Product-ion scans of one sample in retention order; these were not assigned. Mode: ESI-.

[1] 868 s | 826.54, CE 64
m/z:
305.24 303.22 283.26 281.24 280.22 279.22 256.23 255.22 224.06 168.04
RelativeIntensity:
550 541 210 297 117 999 240 909 162 505

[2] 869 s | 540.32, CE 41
m/z:
434.98 400.97 256.23 255.22 255.00 242.06 224.06 216.99 153.04 152.99
RelativeIntensity:
42 43 168 999 42 54 82 52 41 65

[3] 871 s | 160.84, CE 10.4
m/z:
161.19 161.12 160.89 160.84 142.99
RelativeIntensity:
33 37 35 999 83

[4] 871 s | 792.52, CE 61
m/z:
282.24 281.24 280.23 279.23 256.23 255.23 224.07 168.04
RelativeIntensity:
60 336 186 999 110 665 72 164

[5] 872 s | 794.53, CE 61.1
m/z:
283.25 283.23 282.24 281.24 280.23 279.22 256.23 255.23 224.07 168.04
RelativeIntensity:
98 95 180 999 208 579 208 944 54 207

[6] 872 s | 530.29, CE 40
m/z:
452.97 402.97 376.98 256.23 255.22 242.07 224.06 224.02 168.04 168.02
RelativeIntensity:
24 28 31 223 999 46 129 28 26 33

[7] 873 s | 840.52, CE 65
m/z:
329.24 305.24 303.22 283.25 281.24 279.23 256.23 255.23 224.06 168.04
RelativeIntensity:
151 114 587 380 305 295 121 999 152 404

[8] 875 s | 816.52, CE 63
m/z:
306.24 305.24 303.23 283.26 281.24 279.23 256.23 255.23 224.06 168.04
RelativeIntensity:
92 450 458 187 234 999 184 933 189 451

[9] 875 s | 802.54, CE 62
m/z:
303.22 282.25 281.24 280.23 279.22 256.23 256.21 255.23 168.04 102.96
RelativeIntensity:
78 125 479 221 999 116 54 606 219 69

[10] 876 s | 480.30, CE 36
m/z:
402.95 366.97 318.97 256.23 255.22 224.06 216.98 168.03 152.99 142.98
RelativeIntensity:
50 47 42 198 999 87 54 86 73 38

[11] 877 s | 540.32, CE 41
m/z:
304.98 302.98 298.99 266.98 256.23 255.22 242.07 224.06 182.98 168.04
RelativeIntensity:
41 36 39 44 130 999 35 191 44 41

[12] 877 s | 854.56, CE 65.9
m/z:
306.24 305.24 305.19 304.23 303.23 284.26 283.26 279.22 255.23 168.04
RelativeIntensity:
130 318 155 128 371 160 999 103 119 879

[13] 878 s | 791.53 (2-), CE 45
m/z:
480.30 281.24 280.23 279.23 256.23 255.23 224.06 168.04
RelativeIntensity:
21 197 155 999 47 440 32 94

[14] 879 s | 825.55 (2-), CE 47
m/z:
305.24 304.23 303.22 281.24 279.22 259.23 256.22 255.22 224.06 168.04
RelativeIntensity:
392 179 999 174 481 113 65 614 121 147

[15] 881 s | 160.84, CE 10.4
m/z:
160.84 143.89 142.99 125.87
RelativeIntensity:
999 95 252 32

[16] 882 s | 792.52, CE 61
m/z:
303.23 283.26 282.24 281.24 280.23 279.22 256.23 255.23 224.06 168.04
RelativeIntensity:
25 33 72 365 188 999 102 621 67 195

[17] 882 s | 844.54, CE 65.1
m/z:
306.24 305.24 304.22 303.23 284.26 283.26 281.24 255.22 224.06 168.04
RelativeIntensity:
61 369 61 364 120 764 71 61 77 999

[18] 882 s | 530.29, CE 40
m/z:
480.30 412.98 308.99 257.23 256.23 255.23 242.07 224.06 168.04 168.02
RelativeIntensity:
26 25 25 31 233 999 53 147 61 27

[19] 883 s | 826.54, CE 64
m/z:
305.24 303.23 283.25 281.24 280.23 279.23 256.23 255.23 224.06 168.04
RelativeIntensity:
574 618 124 273 120 999 200 985 257 490

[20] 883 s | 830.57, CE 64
m/z:
305.24 284.26 284.24 283.25 282.24 281.24 280.23 279.23 241.01 168.04
RelativeIntensity:
91 102 76 399 105 255 119 999 74 594

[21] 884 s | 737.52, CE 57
m/z:
688.54 687.53 687.50 687.47 272.96 169.04 168.04
RelativeIntensity:
21 27 28 22 21 46 999

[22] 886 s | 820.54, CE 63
m/z:
307.25 305.24 284.26 283.26 281.24 280.23 279.22 224.06 169.04 168.04
RelativeIntensity:
70 122 95 472 267 248 999 59 71 699

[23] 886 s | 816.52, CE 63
m/z:
306.24 305.24 303.22 283.25 281.24 279.23 256.23 255.22 224.06 168.03
RelativeIntensity:
89 586 426 175 241 999 107 983 150 381

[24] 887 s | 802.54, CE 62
m/z:
303.23 282.25 281.24 281.20 280.23 279.23 256.23 255.23 224.07 168.03
RelativeIntensity:
78 87 420 67 272 999 139 611 74 161

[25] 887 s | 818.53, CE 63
m/z:
306.24 305.24 283.25 281.24 280.23 279.22 256.23 255.22 224.06 168.04
RelativeIntensity:
67 242 327 241 141 999 62 253 105 420

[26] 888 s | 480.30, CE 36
m/z:
442.97 402.96 318.98 256.23 256.19 255.23 224.06 224.04 168.04 152.99
RelativeIntensity:
39 37 70 232 62 999 89 37 44 56

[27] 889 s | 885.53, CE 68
m/z:
305.24 304.22 303.22 284.26 283.26 241.00 223.00 152.99 130.88 102.95
RelativeIntensity:
145 114 247 229 999 975 133 369 91 234

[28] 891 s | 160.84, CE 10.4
m/z:
160.83 160.81 143.84
RelativeIntensity:
999 991 79

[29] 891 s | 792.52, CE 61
m/z:
283.26 282.24 281.24 280.23 279.22 256.23 255.22 224.06 168.04
RelativeIntensity:
22 66 344 182 999 133 536 27 180

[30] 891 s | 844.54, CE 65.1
m/z:
305.24 304.23 303.22 284.26 283.25 281.24 279.23 255.23 224.06 168.04
RelativeIntensity:
463 116 323 132 553 77 112 95 130 999

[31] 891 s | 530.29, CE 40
m/z:
256.23 255.23 224.06 224.03 178.98
RelativeIntensity:
238 999 93 40 22

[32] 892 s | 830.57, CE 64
m/z:
305.24 284.26 283.26 282.24 281.24 280.23 279.22 255.22 241.00 168.04
RelativeIntensity:
99 113 568 62 330 190 999 59 68 703

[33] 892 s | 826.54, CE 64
m/z:
305.24 303.23 283.25 281.24 280.23 279.22 256.23 255.22 224.06 168.04
RelativeIntensity:
633 428 184 366 122 999 263 793 187 658

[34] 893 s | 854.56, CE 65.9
m/z:
307.25 305.24 304.23 303.22 284.26 283.26 255.22 224.06 224.04 168.04
RelativeIntensity:
111 436 108 236 193 548 147 185 99 999

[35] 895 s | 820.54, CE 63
m/z:
305.24 284.26 283.26 282.24 281.24 280.23 279.22 255.22 224.06 168.04
RelativeIntensity:
74 48 441 60 364 225 999 93 76 481

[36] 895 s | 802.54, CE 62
m/z:
305.24 303.22 282.24 281.24 280.23 279.23 256.23 255.22 224.06 168.04
RelativeIntensity:
37 54 56 478 186 999 85 535 52 155

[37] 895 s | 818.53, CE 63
m/z:
307.26 305.24 283.26 281.24 280.22 279.23 256.23 255.22 224.06 168.04
RelativeIntensity:
63 280 455 193 125 999 81 214 77 410

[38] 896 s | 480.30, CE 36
m/z:
460.97 371.97 314.98 290.98 256.23 255.23 224.06 224.04 168.03 152.99
RelativeIntensity:
48 39 34 65 114 999 86 39 33 47

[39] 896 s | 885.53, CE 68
m/z:
305.24 303.23 284.26 283.26 241.01 222.99 222.98 152.99 102.95 102.94
RelativeIntensity:
168 237 244 999 577 108 83 229 100 95

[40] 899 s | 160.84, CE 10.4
m/z:
160.84 120.98 107.06 107.04 101.02
RelativeIntensity:
999 134 26 196 54

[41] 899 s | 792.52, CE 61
m/z:
282.24 281.24 280.23 279.23 256.23 255.23 224.06 168.04 152.99
RelativeIntensity:
57 357 248 999 89 548 31 226 31

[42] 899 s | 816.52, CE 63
m/z:
305.24 303.23 283.25 281.24 280.23 279.22 256.23 255.23 224.06 168.04
RelativeIntensity:
569 451 263 159 142 979 143 999 147 418

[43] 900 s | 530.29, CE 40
m/z:
480.28 340.98 305.24 256.23 256.19 255.23 228.97 224.06 168.04 152.99
RelativeIntensity:
23 20 22 192 29 999 21 101 44 66

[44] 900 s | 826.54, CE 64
m/z:
306.24 305.24 303.22 283.25 281.24 280.23 279.22 256.23 255.23 168.04
RelativeIntensity:
105 478 300 146 180 93 999 120 724 321

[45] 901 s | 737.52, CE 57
m/z:
687.54 449.31 445.95 279.23 279.21 254.92 196.97 169.04 169.03 168.04
RelativeIntensity:
43 21 28 24 26 24 21 32 28 999

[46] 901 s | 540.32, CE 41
m/z:
352.93 336.98 317.00 306.99 256.23 255.23 224.06 168.04 168.02 160.32
RelativeIntensity:
41 93 38 41 204 999 186 40 43 38

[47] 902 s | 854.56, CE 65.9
m/z:
306.25 305.24 304.23 303.22 284.26 283.26 259.24 255.23 224.06 168.04
RelativeIntensity:
92 480 91 313 134 604 93 149 110 999

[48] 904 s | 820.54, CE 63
m/z:
307.25 305.24 284.25 283.25 281.24 280.23 279.23 255.23 224.06 168.04
RelativeIntensity:
64 77 83 493 262 197 999 95 72 463

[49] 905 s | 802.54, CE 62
m/z:
303.22 282.24 281.24 280.23 280.20 279.22 256.23 255.22 224.06 168.04
RelativeIntensity:
84 92 470 171 82 999 124 643 46 274

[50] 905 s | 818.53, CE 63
m/z:
305.24 284.26 283.25 281.24 280.23 279.22 256.23 255.22 224.06 168.04
RelativeIntensity:
217 50 270 203 173 999 50 211 65 370

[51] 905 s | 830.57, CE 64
m/z:
307.26 305.24 284.26 283.25 281.24 280.23 279.23 255.22 168.04 152.98
RelativeIntensity:
105 75 97 394 299 256 999 162 577 98

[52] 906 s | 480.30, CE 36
m/z:
402.95 356.97 314.98 290.98 272.99 256.23 255.23 224.06 168.04 152.99
RelativeIntensity:
56 41 52 36 65 245 999 99 45 37

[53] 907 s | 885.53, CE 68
m/z:
498.25 306.24 305.24 303.22 284.26 283.26 241.01 152.99 104.94 102.95
RelativeIntensity:
108 68 246 384 261 999 550 354 84 270

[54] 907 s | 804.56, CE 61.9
m/z:
305.24 282.24 281.24 280.23 279.23 269.24 256.23 255.23 168.03 102.95
RelativeIntensity:
68 228 999 177 309 67 175 574 166 45

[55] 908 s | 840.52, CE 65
m/z:
329.24 305.23 303.22 283.25 281.24 279.23 256.23 255.22 224.06 168.04
RelativeIntensity:
161 127 622 530 548 308 202 999 305 743

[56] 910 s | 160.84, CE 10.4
m/z:
161.00 160.84 160.80 142.16 117.02
RelativeIntensity:
107 999 218 16 137

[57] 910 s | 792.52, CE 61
m/z:
282.24 281.24 280.23 279.23 256.23 256.20 255.22 224.06 168.04
RelativeIntensity:
62 438 189 999 110 26 626 50 122

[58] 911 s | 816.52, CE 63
m/z:
305.24 305.20 303.22 283.26 281.24 280.23 279.23 256.23 255.23 168.04
RelativeIntensity:
353 103 274 175 205 112 999 133 953 312

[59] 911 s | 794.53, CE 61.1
m/z:
283.25 282.24 281.24 280.23 279.23 257.23 256.23 255.23 224.06 168.04
RelativeIntensity:
58 205 999 233 633 65 173 731 87 241

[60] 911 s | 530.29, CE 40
m/z:
452.97 332.96 256.23 255.23 242.07 224.06 168.02 152.99
RelativeIntensity:
26 20 218 999 32 83 25 38

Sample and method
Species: Homo sapiens
Mass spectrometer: Agilent 6550 QTOF
Method: RPLC negative mode
Material: follicular fluid
Sample: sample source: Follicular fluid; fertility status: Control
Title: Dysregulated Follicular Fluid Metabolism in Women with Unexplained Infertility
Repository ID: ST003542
